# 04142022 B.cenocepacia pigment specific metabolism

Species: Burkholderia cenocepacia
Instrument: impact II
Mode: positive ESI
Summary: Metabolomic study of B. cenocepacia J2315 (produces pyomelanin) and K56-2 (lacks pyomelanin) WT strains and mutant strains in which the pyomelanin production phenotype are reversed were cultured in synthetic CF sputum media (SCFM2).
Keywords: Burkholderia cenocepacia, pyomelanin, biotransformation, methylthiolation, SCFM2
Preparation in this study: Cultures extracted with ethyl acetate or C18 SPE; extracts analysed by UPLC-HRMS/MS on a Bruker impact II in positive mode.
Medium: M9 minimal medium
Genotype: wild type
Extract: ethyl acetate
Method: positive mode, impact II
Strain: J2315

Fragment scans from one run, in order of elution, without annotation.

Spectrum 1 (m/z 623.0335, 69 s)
623.0320:100 558.0153:25 541.0057:11 540.0073:67 477.9890:33 475.9914:26 455.9878:28 415.9725:22 413.9759:24 393.9705:33 351.9584:20 331.9529:27 289.9416:15 269.9361:13 125.9912:10

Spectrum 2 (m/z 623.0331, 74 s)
623.0322:100 558.0153:32 540.0074:73 477.9910:42 475.9935:30 455.9862:18 415.9731:21 413.9755:24 393.9720:45 351.9604:22 331.9541:28 309.9535:11 290.9284:15 289.9441:17 269.9377:11 125.9909:12

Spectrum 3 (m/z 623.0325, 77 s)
623.0330:100 558.0172:20 540.0063:63 477.9911:28 475.9946:24 455.9887:29 415.9745:21 413.9767:23 393.9716:35 351.9609:15 331.9537:25 289.9445:15 269.9370:16 125.9921:11

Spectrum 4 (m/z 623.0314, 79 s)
623.0296:100 558.0171:30 541.0087:14 540.0068:70 477.9895:36 475.9944:31 457.9816:10 455.9888:26 415.9717:15 413.9766:23 393.9705:47 351.9622:23 333.9483:10 331.9540:28 329.9595:10 291.9379:11 289.9439:22 287.9451:9 274.9329:9 125.9905:12

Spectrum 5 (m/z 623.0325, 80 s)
623.0312:100 558.0164:36 541.0062:12 540.0065:90 477.9903:60 475.9930:36 455.9886:32 415.9731:20 413.9779:26 393.9688:44 353.9543:11 351.9609:21 331.9543:30 290.9267:12 289.9437:18 269.9393:12 125.9920:9

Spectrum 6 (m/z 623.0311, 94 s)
623.0328:100 558.0179:28 540.0063:67 477.9912:32 475.9945:24 455.9883:24 415.9721:16 413.9781:20 393.9710:35 351.9604:18 331.9533:23 290.9274:13 289.9424:20 269.9390:9 245.9367:9

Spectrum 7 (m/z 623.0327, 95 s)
623.0314:100 558.0160:26 540.0073:75 477.9892:46 475.9926:36 455.9881:31 415.9725:22 413.9759:26 393.9718:41 351.9597:15 333.9490:11 331.9535:26 291.9380:12 289.9441:18 287.9471:9 269.9353:13 125.9920:12

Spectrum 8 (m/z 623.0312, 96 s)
623.0314:100 558.0155:32 540.0081:75 477.9881:46 475.9947:23 455.9883:32 415.9741:19 413.9788:23 393.9699:41 353.9559:10 351.9604:17 333.9523:11 331.9543:22 329.9556:12 311.9488:11 290.9264:12 289.9430:19 269.9371:13 125.9909:13

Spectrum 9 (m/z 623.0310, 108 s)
623.0323:100 558.0182:21 540.0086:60 477.9903:32 475.9944:27 457.9814:7 455.9896:22 415.9725:16 413.9749:18 393.9729:33 351.9604:18 331.9547:19 290.9283:8 289.9434:15 269.9370:8 125.9917:9

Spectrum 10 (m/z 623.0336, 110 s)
623.0303:100 558.0156:32 540.0069:78 477.9884:46 475.9935:34 455.9879:28 415.9717:24 413.9784:33 393.9706:32 351.9590:18 331.9537:29 329.9576:12 289.9432:16 269.9370:18 125.9917:15

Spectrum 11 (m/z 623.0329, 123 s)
623.0309:100 558.0162:34 540.0056:78 477.9886:39 475.9921:24 455.9871:33 415.9729:20 413.9781:28 393.9702:38 351.9606:22 331.9542:32 289.9430:24 269.9370:15 125.9923:12

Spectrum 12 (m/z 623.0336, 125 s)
623.0321:100 558.0170:26 541.0109:12 540.0071:67 477.9890:39 475.9947:29 455.9866:19 415.9720:17 413.9753:24 393.9729:36 353.9563:9 351.9598:11 331.9547:17 291.9383:10 290.9277:10 289.9444:16 287.9487:11 274.9308:7 125.9904:8

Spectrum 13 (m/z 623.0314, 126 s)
623.0323:100 558.0190:32 540.0075:86 477.9888:45 475.9942:37 455.9860:21 415.9756:20 413.9784:30 393.9684:39 352.9462:11 351.9594:13 331.9540:31 290.9282:12 289.9427:20 287.9482:13 269.9359:13 125.9912:12

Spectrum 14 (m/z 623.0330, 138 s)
623.0316:100 558.0147:21 540.0052:69 477.9904:30 475.9925:21 455.9868:24 415.9720:16 413.9767:16 393.9702:28 353.9553:9 351.9604:13 333.9476:10 331.9537:22 291.9384:13 289.9417:12 269.9384:10 125.9908:10

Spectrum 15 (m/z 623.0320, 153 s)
623.0334:100 558.0178:29 540.0057:88 477.9897:48 475.9934:36 455.9884:26 415.9743:24 413.9780:25 393.9713:43 373.9656:12 351.9579:16 333.9477:11 331.9532:30 290.9268:12 289.9432:21 269.9367:16 267.9417:13 248.9780:10 125.9916:11

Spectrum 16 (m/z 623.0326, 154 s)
623.0309:100 558.0166:35 541.0097:10 540.0064:84 477.9909:53 475.9946:38 457.9838:12 455.9879:38 415.9733:30 413.9765:32 395.9661:11 393.9723:53 353.9554:13 351.9593:24 333.9484:12 331.9539:36 291.9394:12 290.9277:16 289.9444:20 274.9315:11 269.9386:20 125.9909:26

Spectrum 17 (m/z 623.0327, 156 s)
623.0317:100 558.0160:41 540.0062:92 477.9893:51 475.9930:36 457.9846:15 455.9867:39 415.9740:23 413.9745:33 393.9723:51 373.9640:12 353.9565:12 351.9598:28 331.9531:36 329.9588:15 311.9475:13 291.9379:15 290.9272:17 289.9417:18 274.9316:12 269.9372:13 125.9911:20

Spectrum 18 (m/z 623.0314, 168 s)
623.0327:100 558.0204:36 540.0060:83 477.9886:40 475.9944:26 455.9868:29 415.9744:22 413.9784:22 393.9704:41 351.9596:21 331.9546:30 291.9359:12 290.9269:15 289.9423:15 287.9462:10 269.9350:9 125.9916:14

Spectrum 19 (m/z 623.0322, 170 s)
623.0319:100 558.0166:32 541.0140:13 540.0060:82 477.9890:51 475.9940:43 455.9872:31 415.9729:31 413.9750:35 393.9710:55 353.9576:11 351.9596:25 333.9509:13 331.9537:35 311.9474:15 291.9377:13 290.9283:19 289.9419:23 274.9336:14 269.9353:19 267.9406:14 125.9910:18

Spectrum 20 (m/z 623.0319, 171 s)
623.0316:100 558.0170:29 540.0070:80 477.9887:39 475.9933:28 455.9871:25 415.9721:19 413.9778:24 393.9693:43 353.9543:13 351.9596:25 331.9531:27 311.9473:11 309.9499:10 289.9424:19 287.9461:13 269.9370:10 125.9915:13

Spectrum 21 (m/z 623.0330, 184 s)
623.0306:100 558.0164:28 540.0063:67 477.9911:43 475.9950:23 455.9888:25 415.9715:22 413.9778:27 393.9717:44 351.9622:22 331.9551:33 289.9456:14 269.9385:11 125.9905:12

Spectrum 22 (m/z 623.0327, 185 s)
623.0312:100 558.0150:20 540.0073:69 477.9894:31 475.9939:25 455.9880:32 415.9745:21 413.9795:23 393.9717:36 351.9609:14 331.9543:26 291.9377:12 290.9287:13 289.9434:19 274.9335:11 269.9367:11 125.9918:11

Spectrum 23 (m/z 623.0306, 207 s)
623.0310:100 558.0179:31 540.0057:73 477.9899:41 475.9901:28 455.9879:26 415.9712:31 413.9758:29 393.9697:40 351.9603:16 331.9539:28 289.9433:16 287.9474:13 269.9362:17 125.9913:14

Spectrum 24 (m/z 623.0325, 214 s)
623.0303:100 558.0156:30 540.0051:81 477.9878:41 475.9943:26 455.9897:23 415.9707:14 413.9748:29 393.9700:37 351.9606:17 331.9529:26 289.9421:19 269.9353:11 125.9897:10

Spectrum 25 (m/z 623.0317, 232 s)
623.0321:100 558.0181:21 540.0070:78 477.9889:37 475.9936:37 455.9854:27 415.9735:16 413.9761:25 393.9718:42 351.9610:15 331.9536:30 269.9391:12 125.9912:11

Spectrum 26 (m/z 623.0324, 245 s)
623.0308:100 558.0182:32 540.0052:67 477.9892:33 475.9931:21 455.9855:19 415.9738:17 413.9760:23 393.9710:39 351.9604:18 331.9534:22 289.9421:14 125.9908:11

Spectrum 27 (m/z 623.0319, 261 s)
623.0323:100 558.0197:24 540.0074:79 477.9888:41 475.9928:23 455.9886:20 415.9698:18 413.9776:21 393.9706:46 351.9608:21 331.9534:33 289.9435:20 125.9907:16

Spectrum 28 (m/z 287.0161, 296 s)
287.0167:100 271.9939:9 269.0069:16 253.9823:8 252.0037:6 240.9558:4 238.9597:41 236.9806:13 235.9719:11 234.9647:5 221.0033:20 220.9481:5 206.9869:7 206.0162:8 205.9793:11 202.9917:5 192.0032:5 190.9923:10 161.9937:8 157.0043:4 130.0653:5 128.0059:4

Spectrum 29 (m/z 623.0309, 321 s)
623.0308:100 540.0074:77 477.9895:40 475.9920:28 455.9904:26 413.9760:27 393.9689:34 331.9548:22 324.0179:49 306.0076:22 289.9417:21

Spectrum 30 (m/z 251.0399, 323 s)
237.0284:5 224.0379:9 222.0429:100 204.0506:6 193.0444:6 193.0067:7 189.0667:28 178.0702:12 178.0201:4 177.0628:12 175.0485:7 174.0387:37 162.0381:4 160.0676:8 145.0409:14 130.0669:51 117.0484:4 116.0436:10 101.0231:7

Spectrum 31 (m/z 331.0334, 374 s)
331.0345:16 315.0203:7 313.0232:75 286.0216:7 284.0251:70 269.0013:9 266.0142:8 252.9876:9 251.9986:20 250.9906:100 249.9831:15 237.0203:6 221.9939:6 221.0359:7 220.0259:7 219.0189:5 218.0116:11 206.9686:16 206.0099:7 205.0036:9 189.0124:8 174.0403:6

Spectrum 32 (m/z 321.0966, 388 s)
321.0979:22 275.0922:9 274.0882:100 273.0844:4 246.0932:4 245.0896:8 228.0823:7 218.0978:34 217.0950:11 200.0874:8 189.0999:30 171.0899:13 160.1013:12

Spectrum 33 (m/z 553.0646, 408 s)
270.0259:7 269.0317:5 268.0305:100 253.0074:10 234.0427:20 219.0186:9 205.0442:23

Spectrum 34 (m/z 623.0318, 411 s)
623.0294:100 558.0157:22 540.0062:65 477.9907:44 475.9928:28 455.9876:27 415.9703:20 413.9755:19 393.9705:25 351.9597:22 339.0095:18 331.9527:24 290.9240:18

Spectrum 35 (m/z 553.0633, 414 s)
270.0262:9 269.0315:6 268.0301:100 253.0067:10 234.0423:22 219.0188:13 205.0441:29

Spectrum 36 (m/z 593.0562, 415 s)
326.0326:6 310.0180:9 309.0243:6 308.0229:100 307.0222:5 290.0128:20 268.0305:18

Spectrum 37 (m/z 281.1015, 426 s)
281.1019:8 263.0914:24 235.0974:5 234.0933:62 185.0446:4 174.0568:36 156.0462:100 128.0514:10 127.0480:10 105.0329:10

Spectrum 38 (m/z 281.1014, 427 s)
263.0914:24 235.0966:4 234.0932:60 174.0569:37 156.0460:100 128.0513:9 127.0479:9 105.0331:4

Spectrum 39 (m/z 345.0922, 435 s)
345.0932:49 332.0485:26 331.0441:7 327.0824:46 316.0959:34 298.0837:100 297.0810:5 269.0879:9 265.1056:4 236.1040:6 166.0771:5

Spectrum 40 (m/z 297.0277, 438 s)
270.0269:10 269.0320:6 268.0303:100 253.0071:27 237.9832:19 234.0430:19 221.0356:8 220.0273:11 219.0191:52 206.0114:8 205.0444:42 190.0210:14 176.0467:18 161.0224:5 143.0660:9 130.0591:6 129.0498:14 128.0427:12

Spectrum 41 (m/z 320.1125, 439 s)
320.1125:68 203.0549:100 202.0514:4 185.0442:85 174.0564:10 156.0457:45 145.0468:4 144.0437:43 128.0510:6 127.0481:6 99.0530:6

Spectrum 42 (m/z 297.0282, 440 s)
270.0256:8 269.0313:7 268.0300:100 253.0067:16 237.9823:11 234.0424:15 221.0158:4 220.0251:8 219.0191:34 205.0438:24 190.0206:10 176.0457:11 129.0501:6 128.0423:8

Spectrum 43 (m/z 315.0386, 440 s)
297.0291:7 284.0254:9 270.0268:8 268.0300:100 267.0244:4 253.0069:18 237.9827:8 234.0420:12 220.0278:9 219.0193:31 206.0108:5 205.0446:32 190.0191:6 176.0472:10 128.0418:6

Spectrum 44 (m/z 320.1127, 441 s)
320.1131:59 302.1018:10 203.0551:100 185.0447:79 174.0573:30 156.0463:90 145.0461:5 144.0436:33 128.0510:10 127.0480:8

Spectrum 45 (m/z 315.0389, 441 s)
297.0291:8 284.0244:5 270.0247:11 269.0329:6 268.0304:100 253.0062:19 237.9835:9 234.0415:13 221.0341:7 220.0251:11 219.0190:33 206.0108:6 205.0440:36 205.0038:4 190.0197:6 176.0458:9 129.0496:4 128.0425:4

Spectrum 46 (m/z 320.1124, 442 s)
320.1131:22 302.1030:11 273.1061:6 203.0552:71 185.0448:47 174.0570:38 156.0464:100 144.0441:9 128.0514:6 127.0480:7

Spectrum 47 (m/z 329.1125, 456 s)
329.1136:80 311.1031:42 282.1054:11 264.0948:13 255.1132:11 254.1097:100 253.1068:95

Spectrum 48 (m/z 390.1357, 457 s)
390.1361:100 344.1339:10 344.0690:5 343.1291:6

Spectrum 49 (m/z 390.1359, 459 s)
390.1359:100 344.1362:12 344.0736:7 343.1283:10 314.1272:5

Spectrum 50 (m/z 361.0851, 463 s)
361.0856:82 343.0762:10 315.0790:20 314.0768:100 285.0788:8 242.0735:5

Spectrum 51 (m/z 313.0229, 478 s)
297.0092:9 295.0125:100 279.9896:26 266.0142:64 252.9865:7 250.9911:85 249.9847:11 239.0131:8 238.0174:6 237.0162:88 235.9671:32 221.9926:31 219.0170:7 218.0107:15 208.0181:72 206.9693:35 192.9942:8 189.0128:22 175.0406:15 162.0289:7 160.0154:19 88.0199:7

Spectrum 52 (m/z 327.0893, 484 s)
327.0895:11 309.0810:11 280.0815:39 232.0787:8 202.0343:28 106.0364:9 105.0330:100 77.0378:8

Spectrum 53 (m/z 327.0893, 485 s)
327.0899:12 309.0786:17 280.0809:55 232.0769:7 202.0342:25 106.0362:7 105.0330:100 77.0376:5

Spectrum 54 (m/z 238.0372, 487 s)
238.0377:100 236.0227:10 208.0279:8 207.9899:20 190.0348:11 161.0361:11 145.0405:8 132.0377:6 117.0634:5

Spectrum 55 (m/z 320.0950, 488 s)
320.0950:82 302.0857:7 274.0876:15 273.0862:100 244.0861:8 105.0322:5

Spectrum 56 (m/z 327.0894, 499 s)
310.0835:4 309.0790:56 281.0835:11 280.0809:100 279.0740:6 248.0217:15 246.0931:28 234.0929:31 233.0855:25 232.0775:14 217.0948:21 202.0334:47 201.0274:5 188.0960:7 187.0100:5 173.0348:5 116.0430:5 105.0329:39

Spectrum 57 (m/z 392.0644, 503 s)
392.0651:100 374.0560:18 373.0704:13 359.0300:5 345.0579:9 344.0709:13 333.0197:11 318.0535:4 316.0648:8 315.0663:8 311.0922:7 298.0612:8 289.0561:7 287.0626:7 269.0611:6 268.0544:6 242.0484:6 240.0637:5 213.0505:6

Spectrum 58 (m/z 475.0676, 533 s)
475.0688:13 409.0547:18 398.0482:11 397.0579:9 396.0511:100 395.0443:7 380.0555:9 379.0488:12 378.0406:22 376.0201:10 348.0667:5 346.0688:74 345.0638:11 344.0518:12 312.0817:4 311.0728:4

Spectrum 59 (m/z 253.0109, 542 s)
253.0115:42 239.9845:9 238.9881:9 237.9877:100 236.9803:37 224.9607:9 222.9648:76 219.0239:22 205.0089:5 203.9990:5 193.9666:9 190.0249:11 176.0096:5 171.0198:5 161.0261:5 114.0307:4 113.0243:8

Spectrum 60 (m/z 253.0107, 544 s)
253.0111:53 239.9851:9 238.9857:7 237.9879:100 236.9801:35 224.9606:6 222.9646:79 221.9576:6 219.0239:24 205.0086:4 204.0002:4 193.9669:9 190.0258:12 176.0095:8 161.0273:8 113.0236:6

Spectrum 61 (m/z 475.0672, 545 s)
475.0681:37 427.0654:8 409.0544:62 398.0472:11 397.0557:9 396.0512:100 394.0318:17 380.0572:11 379.0466:15 379.0070:24 378.0396:23 377.0284:6 376.0205:26 363.0188:8 360.9970:7 347.0294:11 346.0681:69 345.0613:8 344.0515:14 330.0375:6 329.0257:7 286.0511:8

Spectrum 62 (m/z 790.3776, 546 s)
409.1613:23 405.2101:6 404.2066:28 388.1830:16 387.1797:68 267.1224:14 147.0645:11 129.0542:11 121.0642:44 106.0724:8 105.0692:100

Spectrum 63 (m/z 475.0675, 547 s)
475.0684:32 427.0648:8 409.0542:58 398.0464:10 397.0530:10 396.0511:100 395.0457:6 394.0301:18 380.0565:10 379.0473:14 379.0080:23 378.0404:24 376.0214:20 363.0161:7 360.9981:8 347.0330:11 346.0683:72 345.0649:10 344.0498:17 330.0384:6 286.0538:6 238.0367:5
